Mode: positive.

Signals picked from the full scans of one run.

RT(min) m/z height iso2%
16.64 146.981 3.2e1 -
16.64 586.533 3.0e1 -
16.64 371.263 2.5e1 -
16.64 520.480 2.4e1 -
16.64 549.492 2.3e1 -
16.64 506.465 2.3e1 -
16.65 646.616 4.9e1 -
16.65 313.236 3.3e1 -
16.65 526.532 3.3e1 -
16.65 492.446 1.3e1 -
16.66 596.594 5.3e1 -
16.66 590.552 4.7e1 -
16.66 576.534 4.3e1 -
16.66 591.556 4.1e1 -
16.66 574.524 3.3e1 -
16.66 640.599 3.2e1 -
16.66 399.304 2.6e1 -
16.66 611.617 2.4e1 -
16.66 468.368 1.4e1 -
16.66 170.096 1.1e1 -
16.67 674.641 4.6e1 -
16.67 357.262 4.3e1 -
16.67 658.625 4.1e1 -
16.67 560.513 3.2e1 -
16.67 628.563 3.2e1 -
16.67 103.958 2.7e1 -
16.67 445.314 2.7e1 -
16.67 397.324 1.6e1 -
16.68 602.557 4.5e1 -
16.68 638.646 4.1e1 -
16.68 588.550 4.0e1 -
16.68 633.592 3.9e1 -
16.68 547.489 3.0e1 -
16.68 647.613 3.0e1 -
16.68 424.362 1.7e1 -
16.68 452.400 1.3e1 -
16.68 648.623 5.5e1 -
16.68 595.594 4.0e1 -
16.68 645.607 3.0e1 -
16.68 665.676 2.6e1 -
16.68 715.645 2.3e1 -
16.69 634.624 5.3e1 -
16.69 630.594 4.3e1 -
16.69 614.546 3.8e1 -
16.69 437.351 2.1e1 -
16.69 513.513 1.3e1 -
16.70 548.513 4.0e1 -
16.70 401.291 3.8e1 -
16.70 422.339 3.2e1 -
16.70 273.167 1.9e1 -
16.70 750.538 1.5e1 -
16.71 540.541 3.9e1 -
16.71 617.566 3.3e1 -
16.71 487.360 2.5e1 -
16.71 584.610 2.3e1 -
16.72 167.033 4.0e1 -
16.72 581.570 3.5e1 -
16.72 556.571 2.6e1 -
16.72 666.703 2.2e1 -
16.72 570.586 2.1e1 -
16.72 668.615 1.9e1 -
16.73 783.570 5.0e1 -
16.73 690.674 3.7e1 -
16.73 510.499 3.3e1 -
16.73 542.547 2.5e1 -
16.73 638.206 2.1e1 -
16.73 715.177 1.3e1 -
16.73 524.508 5.0e1 -
16.73 621.599 3.7e1 -
16.73 579.564 3.4e1 -
16.73 473.343 2.1e1 -
16.73 250.178 1.8e1 -
16.73 512.412 1.6e1 -
16.73 764.547 1.6e1 -
16.73 484.485 1.4e1 -
16.73 226.955 1.3e1 -
16.73 752.700 1.0e1 -
16.74 575.513 2.6e1 -
16.74 327.253 1.9e1 -
16.74 639.217 1.4e1 -
16.75 636.633 5.4e1 -
16.75 568.564 5.0e1 -
16.75 554.555 4.8e1 -
16.75 676.673 4.6e1 -
16.75 603.546 4.1e1 -
16.75 625.188 2.8e1 -
16.76 563.528 3.6e1 -
16.76 612.178 3.0e1 -
16.76 669.620 2.1e1 -
16.76 509.477 1.9e1 -
16.77 550.520 5.1e1 -
16.77 635.628 3.8e1 -
16.77 146.982 3.3e1 -
16.77 678.675 3.2e1 -
16.77 571.475 2.7e1 -
16.77 702.683 2.3e1 -
16.77 525.505 2.2e1 -
16.77 717.682 2.1e1 -
16.77 129.991 2.0e1 -
16.77 598.619 2.0e1 -
16.77 740.701 1.4e1 -
16.77 149.936 9.1e0 -
16.78 624.193 4.3e1 -
16.78 631.584 3.5e1 -
16.78 751.502 1.9e1 -
16.79 607.586 5.2e1 -
16.79 605.560 5.0e1 -
16.79 652.672 3.6e1 -
16.79 577.552 3.6e1 -
16.79 617.576 3.6e1 -
16.79 536.509 3.5e1 -
16.79 539.527 2.6e1 -
16.79 583.580 2.2e1 -
16.79 601.531 3.6e1 -
16.79 680.680 2.5e1 -
16.80 596.590 5.0e1 -
16.80 628.564 3.8e1 -
16.80 626.557 2.1e1 -
16.80 545.462 2.1e1 -
16.80 366.317 1.8e1 -
16.80 505.423 1.3e1 -
16.80 136.022 1.2e1 -
16.81 624.635 5.3e1 -
16.81 621.601 3.9e1 -
16.81 603.556 3.7e1 -
16.81 581.591 3.1e1 -
16.81 654.653 2.4e1 -
16.81 542.553 2.3e1 -
16.81 696.628 2.2e1 -
16.81 612.532 2.0e1 -
16.81 139.990 1.0e1 -
16.82 616.575 5.0e1 -
16.82 644.608 4.3e1 -
16.82 579.546 3.7e1 -
16.82 600.529 3.6e1 -
16.82 599.514 2.7e1 -
16.82 265.962 1.4e1 -
16.83 604.576 5.5e1 -
16.83 562.533 4.2e1 -
16.83 522.492 3.5e1 -
16.83 102.129 3.1e1 -
16.83 670.614 2.9e1 -
16.83 539.518 2.7e1 -
16.83 679.692 2.6e1 -
16.83 677.671 2.3e1 -
16.83 217.105 2.3e1 -
16.83 740.688 1.9e1 -
16.83 527.538 1.3e1 -
16.83 470.463 1.0e1 -
16.84 636.634 5.0e1 -
16.84 660.634 5.0e1 -
16.84 650.659 4.6e1 -
16.84 565.535 3.9e1 -
16.84 647.633 3.0e1 -
16.84 531.400 2.0e1 -
16.84 768.725 9.1e0 -
16.84 609.601 4.3e1 -
16.84 540.549 3.4e1 -
16.84 686.649 3.1e1 -
16.84 545.476 2.7e1 -
16.84 273.167 2.0e1 -
16.84 597.500 2.0e1 -
16.84 457.335 1.6e1 -
16.85 443.329 2.5e1 -
16.85 706.728 1.9e1 -
16.86 406.327 5.2e1 -
16.86 662.651 5.0e1 -
16.86 551.526 3.8e1 -
16.86 586.525 3.2e1 -
16.86 548.500 2.8e1 -
16.86 591.407 1.7e1 -
16.87 536.514 5.1e1 -
16.87 406.334 4.6e1 -
16.87 357.262 3.8e1 -
16.87 747.747 9.2e0 -
16.88 581.571 4.4e1 -
16.88 548.512 3.8e1 -
16.88 526.517 3.8e1 -
16.88 560.509 3.7e1 -
16.88 609.616 3.7e1 -
16.88 615.543 3.0e1 -
16.88 217.110 2.7e1 -
16.88 613.535 2.2e1 -
16.88 544.479 2.1e1 -
16.89 676.656 4.3e1 -
16.89 692.676 3.0e1 -
16.90 589.538 5.2e1 -
16.90 588.547 4.1e1 -
16.90 641.561 3.1e1 -
16.90 129.989 2.0e1 -
16.90 424.362 1.8e1 -
16.90 607.597 4.6e1 -
16.90 567.554 4.2e1 -
16.90 599.525 2.6e1 -
16.90 525.504 2.6e1 -
16.90 643.594 2.6e1 -
16.90 111.019 1.2e1 -
16.91 682.634 3.6e1 -
16.91 601.521 3.1e1 -
16.91 575.519 3.0e1 -
